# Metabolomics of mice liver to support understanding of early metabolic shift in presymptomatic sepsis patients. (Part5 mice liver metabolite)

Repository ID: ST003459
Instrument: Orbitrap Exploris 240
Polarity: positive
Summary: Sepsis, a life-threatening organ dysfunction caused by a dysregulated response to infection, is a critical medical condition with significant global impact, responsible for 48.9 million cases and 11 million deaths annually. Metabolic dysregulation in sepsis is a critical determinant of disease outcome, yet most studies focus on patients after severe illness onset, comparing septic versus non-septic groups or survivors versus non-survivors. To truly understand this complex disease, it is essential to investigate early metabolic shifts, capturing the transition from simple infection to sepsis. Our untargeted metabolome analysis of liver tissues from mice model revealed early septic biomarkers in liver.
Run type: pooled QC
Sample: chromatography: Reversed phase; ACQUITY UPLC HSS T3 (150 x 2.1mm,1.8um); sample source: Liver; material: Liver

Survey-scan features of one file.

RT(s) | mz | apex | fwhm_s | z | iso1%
528 | 331.284 | 2.2e5 | 62 | - | -
528 | 782.569 | 2.1e5 | 60 | - | -
528 | 426.322 | 1.7e5 | 3 | - | -
528 | 172.152 | 1.6e5 | 26 | - | -
528 | 130.963 | 1.6e5 | 57 | - | -
528 | 145.967 | 1.5e5 | 44 | - | -
528 | 127.956 | 1.3e5 | 38 | - | -
529 | 467.239 | 1.4e6 | 4 | 1 | 27
529 | 213.149 | 1.2e6 | 3 | - | -
529 | 376.293 | 1.0e6 | 4 | - | -
529 | 863.588 | 8.8e5 | 3 | 1 | 61
529 | 93.628 | 7.3e5 | 3 | - | -
529 | 581.232 | 6.2e5 | 4 | - | -
529 | 503.290 | 5.9e5 | 3 | - | -
529 | 413.320 | 5.6e5 | 3 | - | -
529 | 824.626 | 5.2e5 | 3 | - | -
529 | 94.180 | 5.1e5 | 3 | - | -
529 | 91.849 | 5.0e5 | 3 | - | -
529 | 93.853 | 5.0e5 | 3 | - | -
529 | 868.657 | 4.9e5 | 3 | 1 | 51
529 | 474.354 | 4.8e5 | 4 | - | -
529 | 613.169 | 4.7e5 | 3 | - | -
529 | 412.336 | 4.7e5 | 3 | - | -
529 | 513.245 | 4.3e5 | 4 | - | -
529 | 457.358 | 4.3e5 | 3 | - | -
529 | 657.427 | 4.0e5 | 3 | - | -
529 | 107.587 | 4.0e5 | 3 | - | -
529 | 497.272 | 3.2e5 | 3 | - | -
529 | 499.265 | 2.6e5 | 3 | - | -
529 | 635.152 | 2.5e5 | 3 | - | -
529 | 271.238 | 2.3e5 | 4 | - | -
529 | 388.254 | 2.0e5 | 17 | - | -
529 | 100.076 | 1.8e5 | 61 | - | -
529 | 308.900 | 1.8e5 | 70 | - | -
529 | 304.176 | 1.7e5 | 33 | - | -
529 | 177.993 | 1.6e5 | 12 | - | -
529 | 215.093 | 1.3e5 | 26 | - | -
529 | 451.276 | 1.1e6 | 5 | 1 | 32
529 | 203.086 | 6.7e5 | 4 | - | -
529 | 316.321 | 6.6e5 | 4 | - | -
529 | 603.214 | 2.4e5 | 5 | - | -
529 | 199.180 | 2.3e5 | 69 | - | -
529 | 222.112 | 1.8e5 | 73 | - | -
529 | 119.959 | 1.7e5 | 41 | - | -
529 | 678.338 | 1.7e5 | 35 | - | -
529 | 136.022 | 1.6e5 | 49 | - | -
529 | 85.065 | 1.4e5 | 55 | - | -
530 | 267.172 | 5.2e5 | 7 | - | -
530 | 311.314 | 2.7e5 | 12 | - | -
530 | 116.986 | 2.1e5 | 77 | - | -
530 | 681.997 | 1.6e5 | 9 | - | -
530 | 548.452 | 1.5e5 | 3 | - | -
530 | 425.363 | 1.2e5 | 33 | - | -
531 | 257.211 | 1.2e6 | 4 | - | -
531 | 366.285 | 8.0e5 | 4 | - | -
531 | 349.259 | 7.2e5 | 3 | - | -
531 | 239.070 | 2.9e5 | 3 | - | -
531 | 392.282 | 2.1e5 | 2 | - | -
531 | 387.214 | 6.4e5 | 3 | - | -
531 | 248.258 | 4.2e5 | 3 | - | -
531 | 310.201 | 2.8e5 | 4 | - | -
531 | 87.084 | 2.5e5 | 6 | - | -
531 | 415.247 | 2.3e5 | 3 | - | -
531 | 553.408 | 2.3e5 | 14 | - | -
532 | 335.126 | 1.5e6 | 3 | 1 | 17
532 | 310.311 | 1.4e6 | 12 | - | -
532 | 351.099 | 3.2e5 | 3 | - | -
532 | 181.049 | 2.0e5 | 3 | - | -
532 | 226.141 | 1.5e5 | 11 | - | -
532 | 211.133 | 1.4e5 | 10 | - | -
532 | 195.102 | 5.4e5 | 4 | - | -
532 | 265.216 | 4.9e5 | 4 | - | -
532 | 223.097 | 3.9e5 | 3 | - | -
532 | 177.091 | 2.3e5 | 4 | - | -
532 | 167.091 | 2.1e5 | 81 | - | -
532 | 267.925 | 1.2e5 | 12 | - | -
533 | 266.209 | 1.4e6 | 3 | 1 | 15
533 | 269.248 | 5.3e5 | 5 | - | -
533 | 332.293 | 3.3e5 | 7 | 1 | 34
533 | 116.107 | 1.5e5 | 14 | - | -
533 | 278.888 | 1.2e5 | 11 | - | -
534 | 309.119 | 2.6e5 | 3 | - | -
534 | 194.115 | 1.8e5 | 22 | - | -
534 | 698.264 | 2.4e5 | 12 | - | -
534 | 445.276 | 2.0e5 | 4 | - | -
535 | 383.204 | 7.4e5 | 4 | 1 | 18
535 | 378.249 | 2.4e5 | 3 | - | -
535 | 143.070 | 2.4e5 | 9 | - | -
535 | 236.072 | 1.2e5 | 8 | - | -
536 | 223.064 | 1.1e6 | 3 | - | -
536 | 167.055 | 7.5e5 | 3 | - | -
536 | 371.101 | 6.6e5 | 3 | - | -
536 | 129.055 | 6.5e5 | 3 | - | -
536 | 298.082 | 5.2e5 | 3 | - | -
536 | 281.173 | 4.3e5 | 3 | - | -
536 | 203.128 | 4.1e5 | 4 | - | -
536 | 299.062 | 3.9e5 | 3 | - | -
536 | 381.298 | 3.6e5 | 13 | - | -
536 | 299.079 | 3.4e5 | 3 | - | -
536 | 149.045 | 3.0e5 | 3 | - | -
